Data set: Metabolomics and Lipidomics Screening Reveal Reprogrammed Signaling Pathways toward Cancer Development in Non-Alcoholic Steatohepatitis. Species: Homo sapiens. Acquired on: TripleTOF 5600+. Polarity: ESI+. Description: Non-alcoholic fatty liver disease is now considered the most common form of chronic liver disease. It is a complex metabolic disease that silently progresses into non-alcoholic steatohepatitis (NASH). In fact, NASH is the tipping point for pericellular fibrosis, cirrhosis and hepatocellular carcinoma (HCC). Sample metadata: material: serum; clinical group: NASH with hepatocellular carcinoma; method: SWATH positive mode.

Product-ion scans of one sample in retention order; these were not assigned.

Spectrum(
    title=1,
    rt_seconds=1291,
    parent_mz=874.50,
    m_z=[599.5048,603.5398,852.5624,855.5336,859.5289,853.5211,870.5582,854.5708,860.5156,864.5246,871.5425,858.5580,600.5010,865.5533,577.5188,866.5489,863.5720,857.5192,604.5413,867.6162,856.5709,862.5306],
    RelativeIntensity=[1.000,0.829,0.816,0.784,0.755,0.697,0.688,0.686,0.604,0.582,0.561,0.524,0.487,0.486,0.483,0.439,0.422,0.421,0.420,0.407,0.405,0.389]
)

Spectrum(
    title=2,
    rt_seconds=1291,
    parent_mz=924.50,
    m_z=[901.5080,919.4635,902.5287,627.5352,909.5430,628.5400,904.5255,920.4738,907.2072,912.4108,916.4836,921.4930,527.2949,918.6502,625.5229,920.6533,913.5576,903.5934,908.5396,905.5862,914.6482,911.4987],
    RelativeIntensity=[1.000,0.693,0.676,0.599,0.596,0.486,0.467,0.462,0.457,0.449,0.408,0.399,0.397,0.388,0.381,0.344,0.335,0.332,0.323,0.312,0.304,0.302]
)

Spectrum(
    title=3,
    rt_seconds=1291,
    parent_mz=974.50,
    m_z=[529.3297,971.5803,527.3181,965.5765,965.6724,505.3313,969.6151,553.3279,952.5887,967.6659,958.5717,951.6874,555.3588,962.5810,966.6107,963.4703,961.6564,541.2684,491.3635,950.5751,528.3200,545.2982],
    RelativeIntensity=[1.000,0.827,0.762,0.742,0.739,0.730,0.723,0.700,0.654,0.639,0.638,0.631,0.624,0.619,0.600,0.576,0.572,0.570,0.559,0.549,0.547,0.542]
)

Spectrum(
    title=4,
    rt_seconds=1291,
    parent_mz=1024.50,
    m_z=[1019.5791,1012.6354,543.2855,1003.6173,1017.6197,1020.5981,579.3442,569.2881,1011.6334,551.3124,1014.6514,1006.6331,1009.6577,567.2818,555.3439,1007.6860,1022.7039,1018.6354,1001.5792,1001.6671,1000.5947,1015.6714],
    RelativeIntensity=[1.000,0.968,0.856,0.757,0.727,0.586,0.573,0.569,0.569,0.559,0.521,0.520,0.506,0.497,0.491,0.491,0.477,0.476,0.473,0.473,0.472,0.443]
)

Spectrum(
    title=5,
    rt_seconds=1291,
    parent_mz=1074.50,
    m_z=[1067.6041,1051.6189,1063.6644,613.3223,569.3099,1064.6660,1059.6504,1056.6523,1061.6171,545.2933,573.3500,1069.6827,1054.6725,597.3480,617.3005,1055.6843,1065.7488,1063.5786,543.2851,1067.7137,541.2777,611.3061],
    RelativeIntensity=[1.000,0.960,0.786,0.754,0.608,0.606,0.604,0.603,0.590,0.561,0.555,0.545,0.542,0.533,0.527,0.526,0.499,0.469,0.466,0.454,0.452,0.436]
)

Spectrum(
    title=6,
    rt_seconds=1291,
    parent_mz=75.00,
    m_z=[59.0474,53.0005,61.0266,60.0452,69.0439,72.0782,54.0025,53.0353],
    RelativeIntensity=[1.000,0.157,0.125,0.090,0.077,0.046,0.046,0.040]
)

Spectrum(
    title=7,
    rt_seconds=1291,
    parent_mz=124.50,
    m_z=[118.0865,59.0498,65.0383,122.0972,73.0654,93.0599,72.0807,106.0637,77.0380,91.0553,121.0289,107.0716,81.0699,70.0656,79.0534,59.0700,119.0890,103.0566,58.0657,55.0539,80.0568,109.0132],
    RelativeIntensity=[1.000,0.947,0.430,0.283,0.259,0.235,0.194,0.183,0.175,0.163,0.156,0.155,0.150,0.146,0.144,0.130,0.111,0.107,0.106,0.100,0.094,0.093]
)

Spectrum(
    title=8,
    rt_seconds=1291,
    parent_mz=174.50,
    m_z=[158.1542,149.0240,135.1041,102.0918,73.0656,130.0691,91.0532,158.0988,162.1236,135.0426,152.1453,77.0386,159.1553,121.1034,149.1319,163.1281,81.0698,169.0923,120.0820,105.0699,157.0905,133.0637],
    RelativeIntensity=[1.000,0.335,0.162,0.143,0.124,0.112,0.104,0.104,0.100,0.099,0.092,0.088,0.088,0.087,0.085,0.084,0.081,0.079,0.076,0.076,0.076,0.075]
)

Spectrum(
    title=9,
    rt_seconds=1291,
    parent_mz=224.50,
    m_z=[205.1591,149.0231,93.0701,220.1853,163.1489,219.1757,91.0534,107.0856,159.0692,79.0535,95.0847,81.0689,161.1308,121.1012,119.0855,133.1004,145.0992,105.0690,177.0531,67.0541,135.0795,131.0840],
    RelativeIntensity=[1.000,0.845,0.399,0.389,0.315,0.270,0.270,0.260,0.236,0.212,0.210,0.205,0.192,0.185,0.183,0.180,0.175,0.174,0.163,0.162,0.162,0.162]
)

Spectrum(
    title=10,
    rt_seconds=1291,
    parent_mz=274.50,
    m_z=[149.0214,150.0252,205.0830,270.2796,95.0840,81.0687,67.0528,57.0686],
    RelativeIntensity=[1.000,0.133,0.065,0.052,0.051,0.049,0.049,0.043]
)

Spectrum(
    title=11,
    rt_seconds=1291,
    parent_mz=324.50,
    m_z=[313.2731,314.2756,312.3645,239.2360,309.2432,304.2969,291.2319,151.0943,257.2477,249.1806,315.2801,240.2331,310.2531,133.0994,57.0684,123.1177,263.2371,147.0815,71.0839,312.3008,81.0676,295.2209],
    RelativeIntensity=[1.000,0.399,0.301,0.264,0.207,0.199,0.193,0.151,0.139,0.120,0.118,0.116,0.113,0.104,0.104,0.103,0.099,0.097,0.093,0.089,0.087,0.086]
)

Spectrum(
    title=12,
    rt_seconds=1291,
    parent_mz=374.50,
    m_z=[338.3380,149.0216,359.2908,181.0480,195.1187,363.3064,132.0983,365.2657,361.3132,353.2557,357.2802,133.0927,311.1823,255.1216,341.2547,331.2626,343.2610,321.3126,151.1004,355.0676,131.0842,345.2762],
    RelativeIntensity=[1.000,0.660,0.562,0.511,0.484,0.400,0.346,0.319,0.302,0.282,0.262,0.261,0.255,0.225,0.210,0.208,0.203,0.200,0.200,0.192,0.185,0.181]
)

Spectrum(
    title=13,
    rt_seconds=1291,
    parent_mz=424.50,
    m_z=[415.3210,403.3208,405.3342,385.3095,421.3370,416.3203,401.3241,311.1831,387.3239,413.3388,361.3084,181.0485,404.3261,377.3332,239.1466,411.3214,417.3306,397.3085,375.3255,419.3256,407.3226,389.3229],
    RelativeIntensity=[1.000,0.817,0.659,0.593,0.524,0.430,0.366,0.343,0.341,0.318,0.292,0.285,0.279,0.266,0.262,0.224,0.217,0.204,0.197,0.196,0.196,0.195]
)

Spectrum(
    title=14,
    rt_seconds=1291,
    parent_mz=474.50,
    m_z=[449.3605,467.3695,431.3502,413.3403,463.3442,279.2299,465.3602,291.2295,457.3647,405.3642,468.3736,447.3462,455.3505,277.2141,433.3623,437.3413,461.3256,459.2932,415.3513,337.2372,429.3367,450.3642],
    RelativeIntensity=[1.000,0.971,0.925,0.819,0.659,0.506,0.496,0.454,0.450,0.447,0.436,0.428,0.426,0.415,0.398,0.394,0.394,0.379,0.378,0.372,0.361,0.359]
)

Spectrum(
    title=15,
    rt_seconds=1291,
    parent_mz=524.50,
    m_z=[501.3908,505.3279,499.3762,519.4002,517.3857,513.3533,515.3684,507.3398,503.3165,502.3953,506.3313,475.3800,500.3816,503.4035,520.4042,473.3626,491.3716,279.2303,483.3813,493.3859,518.3884,521.4154],
    RelativeIntensity=[1.000,0.877,0.719,0.663,0.570,0.562,0.530,0.446,0.437,0.411,0.377,0.332,0.312,0.303,0.298,0.297,0.288,0.285,0.284,0.281,0.270,0.266]
)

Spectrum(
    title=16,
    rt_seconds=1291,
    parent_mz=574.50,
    m_z=[559.3884,557.3628,555.3432,558.3665,560.3961,561.4075,551.3677,519.4012,556.3478,552.3900,517.3874,562.4106,571.3287,537.4151,553.3979,279.2299,550.6257,563.4130,564.4122,520.4083,501.3915,569.3074],
    RelativeIntensity=[1.000,0.976,0.612,0.411,0.381,0.375,0.362,0.296,0.261,0.256,0.195,0.177,0.171,0.171,0.169,0.162,0.154,0.153,0.130,0.125,0.122,0.118]
)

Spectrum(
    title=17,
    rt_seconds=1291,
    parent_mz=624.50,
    m_z=[605.4272,621.4136,619.4160,611.3723,617.4131,603.4012,607.4481,601.3827,610.1854,613.3239,615.3507,620.4316,606.4336,573.4469,184.0722,591.4546,613.4409,614.4587,589.4440,355.0684,604.4109,611.1813],
    RelativeIntensity=[1.000,0.963,0.921,0.912,0.908,0.894,0.773,0.751,0.719,0.672,0.630,0.590,0.584,0.583,0.568,0.548,0.539,0.503,0.494,0.482,0.444,0.441]
)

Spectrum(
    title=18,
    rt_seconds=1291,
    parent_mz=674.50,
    m_z=[184.0728,545.3093,663.4301,657.4307,651.4461,665.4279,527.2999,489.2431,323.1847,601.3716,546.3133,661.4066,653.4286,664.4321,661.5137,659.4083,650.4363,655.3969,471.2352,658.4218,433.1825,415.1733],
    RelativeIntensity=[1.000,0.549,0.419,0.328,0.325,0.301,0.299,0.288,0.282,0.279,0.259,0.227,0.224,0.222,0.213,0.207,0.204,0.175,0.171,0.166,0.160,0.147]
)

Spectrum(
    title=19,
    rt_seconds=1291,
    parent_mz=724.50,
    m_z=[701.5576,184.0717,702.5609,703.5636,719.5654,680.4409,185.0755,664.4572,704.5621,701.4303,720.5678,706.5292,711.4718,707.5134,712.4775,715.4565],
    RelativeIntensity=[1.000,0.852,0.514,0.216,0.117,0.113,0.101,0.059,0.055,0.054,0.052,0.047,0.047,0.042,0.042,0.041]
)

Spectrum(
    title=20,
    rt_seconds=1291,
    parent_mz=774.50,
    m_z=[758.5729,184.0720,759.5780,756.5562,760.5773,772.5814,757.5583,770.5286,761.5769,185.0746,768.5302,771.5231,769.5386,737.4581,754.5234,755.5410,766.5508,753.5558,765.5455,767.5464],
    RelativeIntensity=[1.000,0.781,0.553,0.337,0.285,0.264,0.215,0.203,0.138,0.130,0.112,0.102,0.096,0.075,0.068,0.060,0.052,0.052,0.045,0.040]
)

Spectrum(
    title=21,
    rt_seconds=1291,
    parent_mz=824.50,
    m_z=[820.5280,806.5728,821.5336,818.5123,807.5781,808.5870,804.5499,184.0730,822.5347,819.5159,809.5816,814.5577,802.5323,761.4545,805.5608,815.5615,816.5676,803.5490,762.4509,810.5837,759.4270,811.5507],
    RelativeIntensity=[1.000,0.694,0.524,0.406,0.384,0.333,0.252,0.251,0.239,0.219,0.201,0.156,0.150,0.150,0.129,0.124,0.102,0.099,0.081,0.074,0.073,0.071]
)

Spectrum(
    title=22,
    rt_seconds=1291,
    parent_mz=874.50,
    m_z=[603.5389,599.5052,600.5078,854.5789,859.5236,871.5736,577.5165,575.5037,852.5319,855.5205,604.5391,870.5722,865.5826,851.5880,627.5387,601.5210,853.5347,857.5670,867.5319,605.5439,855.6106,863.5687],
    RelativeIntensity=[1.000,0.943,0.638,0.623,0.553,0.501,0.500,0.487,0.467,0.378,0.375,0.345,0.325,0.293,0.283,0.272,0.252,0.252,0.247,0.247,0.239,0.235]
)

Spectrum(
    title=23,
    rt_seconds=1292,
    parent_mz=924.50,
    m_z=[627.5321,901.5173,489.3532,467.3706,903.5533,902.5317,628.5337,625.5229,505.3252,907.5825,904.6161,527.3125,506.3329,887.5678,487.3357,912.7216,513.3550,499.2866,924.5110,921.9995,449.3588,909.5375],
    RelativeIntensity=[1.000,0.664,0.595,0.572,0.504,0.473,0.467,0.462,0.399,0.329,0.328,0.325,0.314,0.310,0.292,0.283,0.276,0.267,0.262,0.253,0.252,0.244]
)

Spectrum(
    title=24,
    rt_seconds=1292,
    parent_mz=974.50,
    m_z=[505.3192,529.3221,527.3057,513.3514,956.6523,489.3568,953.5495,954.6293,491.3727,508.3907,960.6551,533.3572,966.6332,955.6113,963.5046,501.2965,515.3738,952.5799,531.3480,965.5715,551.2991,971.6326],
    RelativeIntensity=[1.000,0.875,0.796,0.751,0.741,0.688,0.686,0.646,0.590,0.552,0.537,0.533,0.525,0.522,0.522,0.488,0.483,0.452,0.451,0.440,0.439,0.428]
)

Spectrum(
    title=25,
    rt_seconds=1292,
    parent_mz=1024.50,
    m_z=[1005.6295,529.3188,569.3137,555.3540,575.3738,1002.6704,567.2809,1021.6496,531.3364,557.3626,543.2793,597.3593,1011.5897,1003.5847,565.2645,1017.7196,1007.6727,513.3566,559.3918,1010.6795,553.3310,1010.1902],
    RelativeIntensity=[1.000,0.956,0.847,0.802,0.780,0.738,0.678,0.633,0.632,0.612,0.604,0.583,0.564,0.562,0.556,0.534,0.532,0.529,0.517,0.516,0.515,0.515]
)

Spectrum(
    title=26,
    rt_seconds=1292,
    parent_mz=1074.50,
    m_z=[1067.5946,1071.7101,1063.6412,595.3260,1055.5714,597.3502,617.3054,1064.4744,1053.6061,559.3982,1060.6791,573.3467,1069.3169,1072.7119,1069.6689,1057.5964,1062.6263,1065.6395,1061.6989,613.3193,575.3733,1051.6011],
    RelativeIntensity=[1.000,0.999,0.935,0.931,0.907,0.871,0.806,0.763,0.744,0.739,0.723,0.715,0.705,0.704,0.686,0.683,0.663,0.644,0.643,0.630,0.626,0.617]
)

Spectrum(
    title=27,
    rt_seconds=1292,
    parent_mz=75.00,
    m_z=[59.0478,60.0441,53.0009,61.0294,69.0428,70.0625,53.0370,58.0289,55.0523,73.0630],
    RelativeIntensity=[1.000,0.141,0.131,0.099,0.086,0.072,0.057,0.051,0.050,0.044]
)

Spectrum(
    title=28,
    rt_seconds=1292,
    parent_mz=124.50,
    m_z=[59.0493,118.0874,58.0653,65.0394,121.0298,73.0653,122.0978,91.0551,77.0388,79.0542,59.0733,109.0098,119.0872,93.0575,72.0806,107.0783,114.0906,103.0545,55.0558,116.0649,121.0864,109.0773],
    RelativeIntensity=[1.000,0.949,0.538,0.533,0.425,0.302,0.293,0.291,0.276,0.259,0.235,0.224,0.196,0.187,0.182,0.174,0.164,0.160,0.159,0.154,0.146,0.133]
)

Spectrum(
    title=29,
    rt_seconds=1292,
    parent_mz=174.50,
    m_z=[158.1545,149.0232,135.1092,158.0991,102.0926,170.1025,162.1154,159.1578,157.0801,91.0543,105.0688,120.0794,152.0639,55.0541,163.1329,69.0702,79.0550,131.0836,107.0799,137.0959,67.0546,115.0542],
    RelativeIntensity=[1.000,0.408,0.174,0.160,0.156,0.147,0.136,0.120,0.108,0.108,0.107,0.106,0.099,0.092,0.089,0.085,0.084,0.082,0.079,0.077,0.075,0.075]
)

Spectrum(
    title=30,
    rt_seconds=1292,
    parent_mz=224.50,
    m_z=[205.1574,149.0206,93.0679,220.1786,163.1462,121.0988,79.0530,107.0829,133.0991,219.1689,81.0688,145.0993,95.0831,105.0689,177.1269,69.0681,135.0780,206.1599,159.0636,91.0509,221.1519,67.0530],
    RelativeIntensity=[1.000,0.972,0.372,0.355,0.286,0.258,0.253,0.252,0.244,0.239,0.235,0.229,0.227,0.216,0.212,0.210,0.206,0.204,0.197,0.193,0.190,0.188]
)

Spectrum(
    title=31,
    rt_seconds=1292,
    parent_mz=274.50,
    m_z=[149.0232,150.0254,270.2784,205.0849,256.2986],
    RelativeIntensity=[1.000,0.104,0.062,0.058,0.053]
)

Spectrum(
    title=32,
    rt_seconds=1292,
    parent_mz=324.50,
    m_z=[313.2757,312.3598,314.2823,239.2388,309.2423,291.2352,95.0841,69.0688,304.2996,109.0993,147.0795,71.0854,279.2374,57.0680,151.0994,111.1159,301.1378,281.2544,81.0681,321.2911,311.1663,261.2188],
    RelativeIntensity=[1.000,0.300,0.235,0.234,0.201,0.165,0.149,0.135,0.134,0.128,0.127,0.123,0.117,0.116,0.114,0.106,0.101,0.100,0.100,0.099,0.091,0.086]
)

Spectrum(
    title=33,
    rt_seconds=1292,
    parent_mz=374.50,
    m_z=[338.3427,149.0240,355.2720,195.1234,132.1012,359.2982,363.3066,368.3118,371.2430,339.3483,181.0516,317.2508,364.3004,355.0733,311.1848,365.1823,371.3114,370.3191,129.0574,348.3266,372.2837,353.2595],
    RelativeIntensity=[1.000,0.780,0.334,0.315,0.306,0.278,0.242,0.220,0.209,0.208,0.203,0.201,0.196,0.190,0.184,0.181,0.179,0.178,0.169,0.165,0.159,0.159]
)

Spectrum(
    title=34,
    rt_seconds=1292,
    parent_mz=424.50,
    m_z=[415.3258,403.3265,385.3118,405.3341,421.3385,416.3218,413.3412,387.3273,401.3387,406.3281,375.3263,419.3201,404.3214,361.3111,417.3228,377.3407,181.0506,411.3242,407.3207,397.3129,359.2954,239.1505],
    RelativeIntensity=[1.000,0.887,0.674,0.657,0.622,0.414,0.408,0.403,0.351,0.329,0.318,0.317,0.315,0.306,0.280,0.251,0.246,0.216,0.216,0.209,0.205,0.204]
)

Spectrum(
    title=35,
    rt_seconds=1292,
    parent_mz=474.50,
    m_z=[449.3653,467.3755,431.3552,413.3448,463.3486,465.3664,447.3488,405.3708,277.2178,445.3385,455.3569,279.2333,457.3722,291.2353,459.2999,450.3676,223.1707,468.3786,319.2338,403.3586,433.3654,437.3460],
    RelativeIntensity=[1.000,0.994,0.986,0.892,0.669,0.638,0.520,0.505,0.497,0.497,0.496,0.487,0.467,0.464,0.448,0.436,0.412,0.410,0.407,0.403,0.395,0.391]
)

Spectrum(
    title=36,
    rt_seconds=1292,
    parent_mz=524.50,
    m_z=[501.3941,505.3293,519.4038,517.3874,499.3800,515.3716,513.3561,507.3420,503.3178,502.3985,506.3356,520.4093,475.3825,503.4095,500.3821,521.4200,491.3760,483.3812,405.3019,279.2329,473.3643,518.3918],
    RelativeIntensity=[1.000,0.928,0.725,0.648,0.610,0.574,0.552,0.491,0.469,0.436,0.391,0.317,0.314,0.310,0.302,0.296,0.291,0.289,0.282,0.276,0.270,0.241]
)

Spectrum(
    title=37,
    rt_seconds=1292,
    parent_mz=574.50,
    m_z=[559.3904,557.3654,555.3456,558.3669,560.3972,551.3712,561.4131,556.3515,552.3915,519.4090,550.6292,279.2337,563.4254,562.4146,571.3381,517.3915,537.4129,553.4008,569.3051,550.3570,501.3956,569.4130],
    RelativeIntensity=[1.000,0.990,0.661,0.507,0.417,0.373,0.372,0.275,0.262,0.245,0.206,0.186,0.179,0.174,0.167,0.164,0.159,0.144,0.130,0.117,0.115,0.115]
)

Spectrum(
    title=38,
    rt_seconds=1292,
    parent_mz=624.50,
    m_z=[605.4219,603.4067,621.4141,607.4476,610.1819,601.3848,615.4338,613.3292,613.4396,609.4542,355.0702,619.4020,184.0731,617.3680,611.3360,606.4333,614.4650,573.4514,589.4451,591.4615,612.1772,602.3862],
    RelativeIntensity=[1.000,0.879,0.771,0.767,0.730,0.710,0.693,0.687,0.675,0.612,0.554,0.551,0.548,0.542,0.538,0.491,0.488,0.461,0.459,0.457,0.451,0.446]
)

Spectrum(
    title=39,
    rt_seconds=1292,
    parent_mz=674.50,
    m_z=[184.0727,545.3102,663.4346,657.4310,527.3004,601.3746,323.1852,651.4362,489.2476,665.4296,546.3126,661.4022,664.4282,659.4021,433.1841,661.5225,653.4260,667.4427,267.1223,471.2353,655.4178,650.4493],
    RelativeIntensity=[1.000,0.616,0.447,0.382,0.377,0.348,0.312,0.310,0.304,0.296,0.272,0.258,0.254,0.247,0.236,0.224,0.213,0.197,0.195,0.193,0.192,0.181]
)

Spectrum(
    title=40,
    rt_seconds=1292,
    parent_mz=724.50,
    m_z=[701.5583,184.0723,702.5631,703.5638,680.4352,185.0752,719.5602,704.5642,707.4800,681.4365,706.5159,717.4841],
    RelativeIntensity=[1.000,0.867,0.530,0.179,0.133,0.089,0.073,0.068,0.049,0.048,0.045,0.041]
)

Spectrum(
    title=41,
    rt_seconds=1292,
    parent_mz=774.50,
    m_z=[758.5720,184.0735,759.5768,756.5578,760.5826,757.5495,772.5695,770.5291,185.0777,771.5197,761.5850,754.5250,769.5448,753.5203,737.4581,766.5460,768.5535,765.5430,767.5181,762.5767,755.5516,764.5430],
    RelativeIntensity=[1.000,0.813,0.518,0.305,0.287,0.228,0.211,0.147,0.145,0.108,0.107,0.096,0.089,0.075,0.073,0.071,0.064,0.056,0.055,0.053,0.050,0.049]
)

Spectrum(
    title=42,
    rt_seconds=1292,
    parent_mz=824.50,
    m_z=[820.5280,806.5731,821.5337,818.5146,807.5753,808.5840,804.5527,184.0738,822.5324,819.5145,805.5663,802.5357,814.5648,761.4477,809.5902,803.5345,815.5641,762.4586,812.5438,816.5618,759.4426,810.5756],
    RelativeIntensity=[1.000,0.673,0.532,0.415,0.377,0.335,0.304,0.262,0.247,0.201,0.182,0.166,0.161,0.152,0.149,0.115,0.108,0.084,0.076,0.075,0.070,0.061]
)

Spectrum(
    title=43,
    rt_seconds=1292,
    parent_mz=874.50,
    m_z=[855.5558,599.5054,854.5334,852.5123,603.5321,859.5525,860.5342,871.5485,870.5326,857.5220,853.5058,856.5771,863.5718,575.5053,865.5235,869.5551,872.5497,850.5447,866.5225,864.5625,600.5078,604.5355],
    RelativeIntensity=[1.000,0.988,0.957,0.945,0.728,0.713,0.697,0.688,0.642,0.636,0.529,0.519,0.469,0.443,0.417,0.417,0.411,0.384,0.380,0.357,0.336,0.330]
)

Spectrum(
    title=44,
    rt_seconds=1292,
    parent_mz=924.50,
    m_z=[901.5348,902.5266,627.5355,909.5682,907.5445,628.5436,903.5280,913.6284,625.5175,916.6436,911.5695,908.5706,910.5626,489.3536,919.4758,917.5295,914.6265,918.5945,491.3799,918.7101,497.2471,527.3143],
    RelativeIntensity=[1.000,0.718,0.715,0.531,0.472,0.456,0.455,0.381,0.364,0.349,0.332,0.331,0.324,0.316,0.300,0.292,0.291,0.274,0.267,0.258,0.257,0.253]
)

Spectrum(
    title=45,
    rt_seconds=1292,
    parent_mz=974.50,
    m_z=[505.3377,531.3455,513.3572,957.5967,529.3250,963.5069,951.6041,527.3063,543.2867,541.2670,489.3608,954.6586,955.4572,958.6296,970.6655,515.3740,503.3199,972.6265,961.4368,467.3743,533.3641,967.6735],
    RelativeIntensity=[1.000,0.832,0.790,0.774,0.725,0.679,0.658,0.642,0.566,0.554,0.546,0.524,0.514,0.513,0.502,0.497,0.417,0.404,0.388,0.385,0.383,0.376]
)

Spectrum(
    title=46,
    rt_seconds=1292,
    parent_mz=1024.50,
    m_z=[543.2798,555.3445,1007.6754,1019.5657,1015.5882,527.2980,597.3525,579.3488,1010.7008,1022.7355,1012.6711,553.3179,1017.6584,1016.6201,1001.6658,1009.6786,581.2460,1007.4781,577.3345,1011.5607,1010.5554,1005.6257],
    RelativeIntensity=[1.000,0.975,0.861,0.834,0.739,0.726,0.613,0.606,0.594,0.566,0.561,0.521,0.520,0.503,0.500,0.500,0.477,0.451,0.450,0.439,0.438,0.438]
)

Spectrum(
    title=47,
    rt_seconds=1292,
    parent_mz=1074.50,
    m_z=[1059.6714,1068.6998,1065.6312,1060.6863,1063.6255,1051.6400,1067.6393,595.3232,559.3960,1069.6960,555.3408,1066.6898,1062.6714,1052.6163,1071.7081,613.3237,1055.5687,543.2772,587.3018,533.3698,549.3436,1050.6764],
    RelativeIntensity=[1.000,0.781,0.779,0.747,0.717,0.696,0.685,0.666,0.658,0.636,0.609,0.556,0.556,0.552,0.540,0.520,0.505,0.498,0.496,0.484,0.477,0.474]
)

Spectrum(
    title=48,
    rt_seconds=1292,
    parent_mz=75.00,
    m_z=[59.0493,69.0454,60.0464,53.0390,70.0670,61.0319,53.0032,58.0280,65.0390,68.0513],
    RelativeIntensity=[1.000,0.158,0.090,0.078,0.076,0.065,0.065,0.047,0.046,0.041]
)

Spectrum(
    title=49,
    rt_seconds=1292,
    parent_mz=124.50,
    m_z=[59.0490,118.0863,58.0656,65.0386,121.0268,73.0652,77.0397,122.0957,108.0775,91.0544,105.0663,79.0541,107.0769,55.0546,94.0623,103.0538,59.0722,72.0815,81.0679,93.0573,109.0127,100.0751],
    RelativeIntensity=[1.000,0.750,0.419,0.408,0.333,0.234,0.214,0.199,0.182,0.181,0.174,0.156,0.151,0.144,0.133,0.114,0.113,0.112,0.111,0.109,0.109,0.104]
)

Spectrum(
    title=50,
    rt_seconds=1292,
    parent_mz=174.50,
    m_z=[158.1526,149.0207,102.0893,91.0545,159.1552,135.1028,117.0664,163.0415,156.0824,135.0419,162.1131,171.1485,107.0845,120.0803,103.0473,152.1432,79.0542,55.0527,121.0285,106.0612,151.1092,157.0832],
    RelativeIntensity=[1.000,0.407,0.172,0.099,0.096,0.094,0.094,0.092,0.090,0.086,0.082,0.081,0.080,0.078,0.077,0.074,0.072,0.072,0.071,0.068,0.067,0.066]
)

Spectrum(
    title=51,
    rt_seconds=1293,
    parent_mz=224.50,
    m_z=[205.1566,149.0217,220.1794,93.0680,219.1740,163.1472,81.0680,67.0536,145.0989,105.0697,206.1640,119.0838,95.0828,221.1508,133.0989,161.1290,91.0547,159.0642,203.1426,79.0538,135.1150,173.0857],
    RelativeIntensity=[1.000,0.852,0.381,0.290,0.259,0.259,0.226,0.223,0.211,0.206,0.193,0.186,0.168,0.167,0.164,0.159,0.158,0.155,0.151,0.149,0.148,0.133]
)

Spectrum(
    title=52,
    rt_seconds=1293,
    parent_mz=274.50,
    m_z=[149.0242,150.0269,205.0877,270.2846,81.0703,256.3011,121.0295],
    RelativeIntensity=[1.000,0.095,0.079,0.054,0.050,0.045,0.045]
)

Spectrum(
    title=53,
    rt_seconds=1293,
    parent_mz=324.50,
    m_z=[313.2747,314.2794,312.3608,239.2363,291.2339,309.2429,304.3004,279.2325,305.2486,57.0690,313.3739,133.1010,147.0807,311.2536,249.1823,151.0985,240.2431,319.2680,257.2493,95.0843,109.0996,295.2283],
    RelativeIntensity=[1.000,0.345,0.324,0.273,0.189,0.167,0.162,0.147,0.131,0.123,0.119,0.119,0.118,0.117,0.113,0.096,0.095,0.091,0.089,0.088,0.087,0.086]
)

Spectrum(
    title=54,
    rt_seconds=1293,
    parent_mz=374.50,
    m_z=[149.0233,338.3395,359.2959,132.1009,355.2677,195.1235,363.2995,353.2635,181.0482,133.0962,367.2841,368.3206,365.1870,361.3132,347.2764,360.3032,86.0955,355.0905,349.2822,311.1862,348.3277,135.1142],
    RelativeIntensity=[1.000,0.698,0.692,0.540,0.467,0.459,0.426,0.426,0.378,0.330,0.311,0.303,0.293,0.283,0.267,0.255,0.244,0.229,0.220,0.219,0.215,0.210]
)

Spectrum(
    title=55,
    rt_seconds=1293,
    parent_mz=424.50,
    m_z=[415.3239,403.3227,385.3116,185.1182,405.3386,421.3361,387.3233,416.3251,401.3300,413.3419,361.3089,389.3253,377.3314,411.3241,417.3244,311.1838,404.3286,133.1003,181.0497,397.3081,419.3360,375.3231],
    RelativeIntensity=[1.000,0.725,0.594,0.563,0.537,0.504,0.400,0.381,0.363,0.338,0.328,0.250,0.247,0.246,0.227,0.225,0.218,0.203,0.200,0.200,0.194,0.193]
)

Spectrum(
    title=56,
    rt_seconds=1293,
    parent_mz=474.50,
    m_z=[449.3636,431.3528,467.3737,413.3438,463.3501,447.3490,445.3348,279.2333,465.3653,277.2187,457.3692,433.3671,450.3696,405.3691,429.3376,415.3514,432.3590,223.1708,459.2993,455.3559,291.2345,468.3782],
    RelativeIntensity=[1.000,0.882,0.855,0.760,0.613,0.542,0.516,0.488,0.486,0.480,0.480,0.478,0.450,0.446,0.444,0.442,0.442,0.424,0.421,0.420,0.416,0.391]
)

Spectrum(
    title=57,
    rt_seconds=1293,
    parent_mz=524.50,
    m_z=[501.3950,505.3312,519.4053,517.3886,499.3806,513.3569,507.3426,515.3727,502.3987,503.4070,503.3209,506.3341,520.4105,521.4188,279.2338,475.3846,483.3864,405.3011,500.3839,518.3933,491.3778,465.3749],
    RelativeIntensity=[1.000,0.771,0.644,0.602,0.558,0.549,0.460,0.426,0.392,0.351,0.338,0.331,0.288,0.277,0.274,0.272,0.272,0.253,0.224,0.219,0.216,0.210]
)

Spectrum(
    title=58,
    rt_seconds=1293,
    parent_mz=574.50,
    m_z=[559.3914,557.3622,555.3450,560.3945,558.3687,561.4089,519.4034,551.3696,556.3488,553.3791,552.3978,537.4135,279.2321,571.3342,562.4114,517.3871,550.6272,563.4165,501.3915,520.4088,535.3991,521.4149],
    RelativeIntensity=[1.000,0.999,0.617,0.435,0.431,0.414,0.338,0.315,0.273,0.267,0.240,0.208,0.183,0.182,0.177,0.176,0.170,0.165,0.153,0.136,0.126,0.126]
)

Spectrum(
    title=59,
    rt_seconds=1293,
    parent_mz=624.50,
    m_z=[603.4147,605.4245,621.4189,601.3886,610.1882,613.4435,607.4568,184.0732,613.3288,615.3411,615.4461,573.4498,604.4166,606.4310,619.4693,617.3800,614.4706,611.1898,591.4599,355.0719,619.3948,602.3951],
    RelativeIntensity=[1.000,0.963,0.867,0.739,0.667,0.662,0.625,0.618,0.572,0.566,0.534,0.518,0.506,0.495,0.477,0.470,0.448,0.441,0.426,0.426,0.419,0.406]
)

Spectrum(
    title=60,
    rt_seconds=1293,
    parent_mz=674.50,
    m_z=[184.0730,545.3107,527.2996,601.3716,323.1867,489.2490,657.4294,546.3118,663.4317,661.4012,665.4358,658.4487,433.1850,267.1227,471.2366,659.3962,651.4527,664.4358,415.1749,650.4326,653.4298,661.5197],
    RelativeIntensity=[1.000,0.766,0.412,0.400,0.397,0.361,0.342,0.334,0.310,0.303,0.280,0.271,0.253,0.244,0.234,0.231,0.230,0.214,0.202,0.180,0.173,0.169]
)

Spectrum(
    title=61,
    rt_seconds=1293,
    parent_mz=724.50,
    m_z=[701.5609,184.0736,702.5629,703.5662,680.4420,719.5700,681.4476,185.0773,704.5637,701.4011,707.5156,706.5308,664.4690,705.4885,713.4894,708.4603,709.4311,720.5635],
    RelativeIntensity=[1.000,0.853,0.550,0.195,0.125,0.124,0.088,0.083,0.068,0.065,0.063,0.053,0.053,0.050,0.048,0.045,0.045,0.042]
)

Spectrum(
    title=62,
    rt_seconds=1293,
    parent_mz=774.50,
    m_z=[758.5684,184.0729,759.5704,760.5793,756.5555,757.5594,772.5747,770.5195,185.0768,761.5775,768.5125,769.5413,737.4447,767.5248,754.5202,755.5416,771.5150,753.5178,762.5560],
    RelativeIntensity=[1.000,0.777,0.551,0.281,0.261,0.223,0.219,0.134,0.112,0.110,0.088,0.078,0.064,0.062,0.059,0.048,0.048,0.046,0.044]
)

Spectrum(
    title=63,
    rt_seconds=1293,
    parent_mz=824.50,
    m_z=[820.5235,806.5695,821.5302,818.5134,807.5720,808.5818,804.5524,184.0734,819.5157,822.5345,809.5816,761.4545,802.5328,814.5643,805.5554,815.5533,816.5502,762.4612,803.5331,810.5845,759.4345,813.5413],
    RelativeIntensity=[1.000,0.661,0.480,0.391,0.372,0.337,0.262,0.258,0.239,0.201,0.182,0.162,0.151,0.133,0.130,0.129,0.099,0.091,0.087,0.077,0.069,0.065]
)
